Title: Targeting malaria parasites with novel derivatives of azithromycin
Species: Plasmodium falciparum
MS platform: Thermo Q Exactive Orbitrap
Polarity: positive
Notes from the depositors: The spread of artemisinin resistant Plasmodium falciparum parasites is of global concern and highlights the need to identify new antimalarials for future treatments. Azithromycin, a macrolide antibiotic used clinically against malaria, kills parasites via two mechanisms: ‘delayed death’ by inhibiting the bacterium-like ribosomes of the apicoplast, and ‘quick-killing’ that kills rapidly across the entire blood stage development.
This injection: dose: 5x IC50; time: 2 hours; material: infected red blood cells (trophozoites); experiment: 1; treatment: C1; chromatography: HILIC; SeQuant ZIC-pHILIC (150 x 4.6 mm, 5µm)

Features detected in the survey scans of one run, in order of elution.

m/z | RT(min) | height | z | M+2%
147.032 | 14.83 | 1.2e5 | - | -
257.152 | 14.83 | 8.7e4 | - | -
147.051 | 14.83 | 7.8e4 | - | -
280.162 | 14.83 | 5.8e4 | - | -
130.090 | 14.83 | 5.2e4 | - | -
347.043 | 14.83 | 4.9e4 | - | -
85.048 | 14.83 | 2.9e4 | - | -
380.145 | 14.83 | 2.9e4 | - | -
349.122 | 14.85 | 1.0e5 | - | -
293.146 | 14.85 | 7.2e4 | - | -
250.118 | 14.85 | 5.2e4 | - | -
131.047 | 14.85 | 3.8e4 | - | -
213.023 | 14.85 | 3.0e4 | - | -
146.165 | 14.86 | 2.2e5 | - | -
195.080 | 14.86 | 1.8e5 | - | -
205.082 | 14.86 | 1.6e5 | - | -
409.154 | 14.86 | 8.2e4 | - | -
300.204 | 14.86 | 7.2e4 | - | -
219.097 | 14.86 | 6.1e4 | - | -
183.065 | 14.86 | 5.2e4 | - | -
233.036 | 14.86 | 5.0e4 | - | -
101.071 | 14.88 | 2.0e5 | - | -
128.954 | 14.88 | 1.7e5 | - | -
386.113 | 14.88 | 1.0e5 | - | -
340.302 | 14.88 | 9.5e4 | - | -
462.349 | 14.88 | 6.2e4 | - | -
272.233 | 14.88 | 5.5e4 | - | -
114.055 | 14.88 | 4.7e4 | - | -
302.565 | 14.90 | 8.7e4 | - | -
349.766 | 14.90 | 7.3e4 | - | -
239.983 | 14.90 | 6.0e4 | - | -
346.060 | 14.90 | 5.5e4 | - | -
130.086 | 14.90 | 4.7e4 | - | -
227.199 | 14.90 | 4.6e4 | - | -
100.109 | 14.90 | 2.7e4 | - | -
86.060 | 14.91 | 9.9e4 | - | -
194.084 | 14.91 | 6.0e4 | - | -
340.203 | 14.91 | 4.9e4 | - | -
199.991 | 14.93 | 1.5e5 | - | -
389.096 | 14.93 | 5.1e4 | - | -
532.013 | 14.93 | 4.3e4 | - | -
245.563 | 14.95 | 1.8e5 | - | -
453.409 | 14.95 | 6.6e4 | - | -
376.991 | 14.95 | 6.2e4 | - | -
114.091 | 14.95 | 5.0e4 | - | -
366.534 | 14.95 | 5.0e4 | - | -
336.090 | 14.95 | 4.2e4 | - | -
400.244 | 14.96 | 6.8e4 | - | -
488.047 | 14.96 | 5.8e4 | - | -
327.009 | 14.96 | 5.4e4 | - | -
186.124 | 14.96 | 4.2e4 | - | -
328.126 | 14.96 | 2.5e4 | - | -
118.086 | 14.98 | 9.6e4 | - | -
510.028 | 14.98 | 4.7e4 | - | -
195.065 | 14.98 | 4.7e4 | - | -
212.068 | 14.98 | 4.2e4 | - | -
355.010 | 14.99 | 1.5e5 | - | -
112.050 | 14.99 | 8.9e4 | - | -
360.061 | 14.99 | 7.0e4 | - | -
289.064 | 14.99 | 5.2e4 | - | -
365.106 | 14.99 | 4.6e4 | - | -
682.518 | 14.99 | 3.8e4 | - | -
212.122 | 14.99 | 3.0e4 | - | -
333.028 | 15.01 | 1.9e5 | - | -
172.001 | 15.01 | 1.9e5 | - | -
378.071 | 15.01 | 1.9e5 | - | -
311.046 | 15.01 | 1.5e5 | - | -
533.079 | 15.01 | 1.0e5 | - | -
195.003 | 15.01 | 9.9e4 | - | -
383.217 | 15.01 | 5.5e4 | - | -
372.004 | 15.01 | 4.5e4 | - | -
344.552 | 15.01 | 4.2e4 | - | -
193.983 | 15.03 | 9.8e4 | - | -
88.039 | 15.03 | 9.4e4 | - | -
363.187 | 15.03 | 6.3e4 | - | -
453.054 | 15.03 | 5.9e4 | - | -
104.058 | 15.03 | 4.8e4 | - | -
264.039 | 15.03 | 4.6e4 | - | -
216.985 | 15.03 | 3.7e4 | - | -
370.983 | 15.03 | 3.7e4 | - | -
475.038 | 15.03 | 3.5e4 | - | -
132.077 | 15.03 | 3.2e4 | - | -
553.993 | 15.03 | 3.1e4 | - | -
116.034 | 15.04 | 1.7e5 | - | -
173.021 | 15.04 | 7.9e4 | - | -
349.001 | 15.04 | 6.0e4 | - | -
215.965 | 15.04 | 5.2e4 | - | -
350.022 | 15.04 | 4.1e4 | - | -
431.072 | 15.06 | 1.2e5 | - | -
271.104 | 15.06 | 7.9e4 | - | -
104.063 | 15.06 | 5.0e4 | - | -
330.239 | 15.06 | 3.7e4 | - | -
306.059 | 15.06 | 3.4e4 | - | -
104.082 | 15.06 | 3.1e4 | - | -
413.790 | 15.07 | 6.3e4 | - | -
332.044 | 15.09 | 8.5e4 | - | -
316.161 | 15.09 | 6.6e4 | - | -
212.078 | 15.09 | 6.2e4 | - | -
236.124 | 15.09 | 4.8e4 | - | -
380.012 | 15.09 | 4.4e4 | - | -
